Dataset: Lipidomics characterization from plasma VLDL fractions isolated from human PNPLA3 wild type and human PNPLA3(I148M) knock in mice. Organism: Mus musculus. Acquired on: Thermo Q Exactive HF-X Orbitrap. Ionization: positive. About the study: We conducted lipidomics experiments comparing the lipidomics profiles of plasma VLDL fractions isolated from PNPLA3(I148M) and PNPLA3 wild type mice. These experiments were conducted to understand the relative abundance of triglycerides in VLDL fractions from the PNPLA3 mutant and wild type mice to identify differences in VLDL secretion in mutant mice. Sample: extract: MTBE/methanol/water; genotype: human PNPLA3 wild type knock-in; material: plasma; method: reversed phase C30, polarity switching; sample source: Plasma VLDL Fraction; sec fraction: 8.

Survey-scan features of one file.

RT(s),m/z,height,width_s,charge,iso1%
69,317.1567,9.1e4,10,-,-
70,243.1565,3.1e5,10,-,-
70,331.2081,2.8e5,9,-,-
70,325.1619,2.1e5,14,-,-
70,313.1619,2.0e5,12,-,-
70,256.1540,1.6e5,13,-,-
70,250.1655,1.4e5,13,-,-
70,284.1488,1.4e5,8,-,-
70,296.2068,1.1e5,11,-,-
70,339.1777,1.1e5,15,-,-
70,367.1723,1.0e5,7,-,-
70,363.2852,1.0e5,11,-,-
70,326.2533,9.3e4,9,-,-
70,324.2016,9.1e4,13,-,-
71,281.1740,3.9e5,12,1,27
71,265.1409,2.5e5,10,-,-
71,283.1517,2.1e5,13,-,-
71,236.1625,2.0e5,10,-,-
71,297.1307,1.9e5,9,-,-
71,309.2270,1.6e5,12,-,-
71,268.2116,1.6e5,12,-,-
71,235.1301,1.6e5,15,-,-
71,216.1594,1.5e5,14,-,-
71,212.1645,1.3e5,17,-,-
71,260.1855,1.3e5,12,-,-
71,246.1852,1.1e5,12,-,-
71,415.1685,1.0e5,5,-,-
71,341.1571,9.9e4,13,-,-
72,267.1568,3.3e5,12,-,-
72,230.1750,2.8e5,12,-,-
72,254.1363,2.4e5,10,-,-
72,340.1364,2.4e5,8,-,-
72,259.0940,2.3e5,19,-,-
72,287.1825,2.3e5,10,-,-
72,251.1640,2.1e5,12,-,-
72,292.1757,2.1e5,11,-,-
72,238.2011,2.0e5,11,-,-
72,266.1726,1.9e5,11,-,-
72,260.2009,1.9e5,13,-,-
72,329.1933,1.8e5,16,-,-
72,232.1543,1.8e5,13,-,-
72,280.1761,1.8e5,12,-,-
72,301.1619,1.7e5,12,-,-
72,321.1660,1.7e5,11,-,-
72,258.1698,1.6e5,11,-,-
72,358.2072,1.5e5,10,-,-
72,234.1851,1.4e5,12,-,-
72,290.2114,1.4e5,15,-,-
72,466.1755,1.4e5,7,-,-
72,327.1414,1.4e5,7,-,-
72,213.1482,1.3e5,11,-,-
72,297.1672,1.3e5,14,-,-
72,249.1698,1.3e5,13,-,-
72,206.1176,1.3e5,10,-,-
72,337.1974,1.3e5,11,-,-
72,288.2170,1.2e5,13,-,-
72,263.1621,1.2e5,13,-,-
72,237.1479,1.2e5,11,-,-
72,314.1809,1.1e5,8,-,-
72,241.1427,1.1e5,8,-,-
72,306.1909,1.1e5,13,-,-
72,374.3027,1.1e5,16,-,-
72,575.2307,1.0e5,5,-,-
72,362.2171,9.8e4,9,-,-
72,254.1748,9.8e4,6,-,-
72,204.1747,9.6e4,17,-,-
72,220.1696,9.2e4,6,-,-
72,228.1383,9.1e4,10,-,-
73,365.1919,4.0e5,8,-,-
73,315.0836,3.9e5,7,-,-
73,252.2168,3.4e5,10,-,-
73,280.2118,2.9e5,12,-,-
73,279.2170,2.7e5,11,-,-
73,216.1958,2.3e5,12,-,-
73,266.1962,2.2e5,10,-,-
73,225.1486,2.2e5,12,-,-
73,269.1724,2.1e5,23,-,-
73,265.2011,2.1e5,10,-,-
73,309.1306,2.1e5,10,-,-
73,318.1909,1.9e5,10,-,-
73,279.1572,1.8e5,17,-,-
73,296.2428,1.7e5,9,-,-
73,311.1463,1.7e5,12,-,-
73,308.2065,1.7e5,10,-,-
73,260.1491,1.5e5,11,-,-
73,282.2272,1.4e5,8,-,-
73,206.1539,1.4e5,20,-,-
73,307.1514,1.3e5,12,-,-
73,246.1699,1.2e5,14,-,-
73,293.1723,1.2e5,18,-,-
73,350.1807,1.2e5,9,-,-
73,241.1795,1.1e5,14,-,-
73,211.1690,1.1e5,17,-,-
73,251.1967,1.1e5,6,-,-
73,301.1980,1.1e5,9,-,-
73,244.1543,1.1e5,15,-,-
73,235.1647,1.0e5,5,-,-
73,249.1467,1.0e5,14,-,-
73,233.1747,1.0e5,14,-,-
73,353.1935,9.9e4,15,-,-
73,286.2011,9.9e4,12,-,-
73,291.1567,9.7e4,14,-,-
73,210.1278,9.6e4,5,-,-
73,288.1955,9.3e4,13,-,-
73,257.1720,2.5e5,12,-,-
73,304.1750,1.8e5,10,-,-
73,227.1641,1.8e5,14,-,-
73,221.1749,1.7e5,11,-,-
73,302.1958,1.6e5,18,-,-
73,239.1640,1.6e5,6,-,-
73,272.1851,1.6e5,13,-,-
73,336.2014,1.6e5,10,-,-
73,237.1848,1.4e5,20,-,-
73,258.2062,1.4e5,11,-,-
73,290.1961,1.3e5,11,-,-
73,286.2375,1.2e5,15,-,-
73,267.1372,1.1e5,7,-,-
73,292.2116,1.0e5,11,-,-
73,369.1883,1.0e5,14,-,-
73,265.1046,9.9e4,14,-,-
73,302.2330,9.5e4,33,-,-
74,285.1669,2.3e5,17,-,-
74,278.1536,1.9e5,11,-,-
74,306.2902,1.8e5,12,-,-
74,284.1854,1.5e5,8,-,-
74,223.1692,1.5e5,11,-,-
74,418.2796,1.4e5,11,-,-
74,378.2121,1.2e5,15,-,-
74,255.1950,9.9e4,13,-,-
74,338.2173,9.8e4,21,-,-
74,309.2039,9.7e4,19,-,-
74,423.2351,9.3e4,8,-,-
75,235.1904,1.6e5,11,-,-
75,310.2349,1.5e5,11,-,-
75,324.2379,1.4e5,12,-,-
75,271.2265,1.2e5,18,-,-
75,272.2218,1.2e5,15,-,-
75,311.1832,1.2e5,25,-,-
75,307.1882,1.1e5,24,-,-
75,283.1885,9.3e4,33,-,-
76,253.1788,1.2e5,13,-,-
77,229.1991,2.0e5,12,-,-
77,211.1095,1.4e5,10,-,-
77,304.2117,9.4e4,12,-,-
81,277.1425,3.1e5,13,-,-
81,295.1522,2.5e5,17,-,-
81,393.2859,2.2e5,11,-,-
81,277.2009,1.8e5,11,-,-
81,340.2113,1.8e5,12,-,-
81,376.2588,1.6e5,9,-,-
81,360.2679,1.4e5,11,-,-
81,312.1797,1.2e5,21,-,-
81,313.1981,1.0e5,36,-,-
82,294.2274,4.1e5,13,-,-
82,338.2534,3.7e5,8,-,-
82,343.2090,2.0e5,10,-,-
82,375.3579,1.3e5,8,-,-
83,321.2271,1.5e5,8,-,-
83,294.2637,1.2e5,8,-,-
83,322.2586,1.1e5,8,-,-
83,308.2429,1.1e5,20,-,-
83,242.2114,9.5e4,15,-,-
83,225.1960,2.4e5,8,-,-
84,353.0782,1.7e5,9,-,-
84,403.1862,1.1e5,9,-,-
84,239.1405,1.1e5,8,-,-
87,401.3737,1.1e5,11,-,-
88,260.2009,9.4e4,4,-,-
89,298.2375,1.4e5,10,-,-
89,303.1937,1.0e5,12,-,-
90,217.1623,1.5e5,7,-,-
91,263.2004,1.6e5,10,-,-
91,324.2743,1.4e5,9,-,-
91,307.2479,1.4e5,8,-,-
91,243.0839,1.1e5,7,-,-
92,214.2529,1.6e5,11,-,-
93,230.2478,3.9e5,36,1,16
94,250.2164,1.6e5,7,-,-
94,337.2346,1.5e5,13,-,-
95,209.1900,1.6e5,8,-,-
96,271.1691,2.7e5,10,1,27
97,304.2997,1.6e5,13,-,-
97,298.2739,9.5e4,19,-,-
97,316.2846,9.4e4,12,-,-
98,289.2372,3.7e5,7,1,16
98,258.2215,2.5e5,7,1,29
98,268.1907,1.9e5,9,-,-
98,287.2003,1.1e5,14,-,-
99,324.2530,1.1e5,10,-,-
101,329.2084,1.3e5,10,-,-
101,307.2263,1.2e5,12,-,-
101,257.0994,1.1e5,10,-,-
102,289.2160,1.0e5,13,-,-
104,290.0745,1.3e5,171,-,-
107,431.2176,3.8e5,10,1,29
107,381.1097,2.8e5,9,-,-
107,417.4050,2.1e5,11,1,25
107,359.3629,1.2e5,15,-,-
108,387.1911,1.3e5,9,-,-
110,228.0075,4.0e5,4,-,-
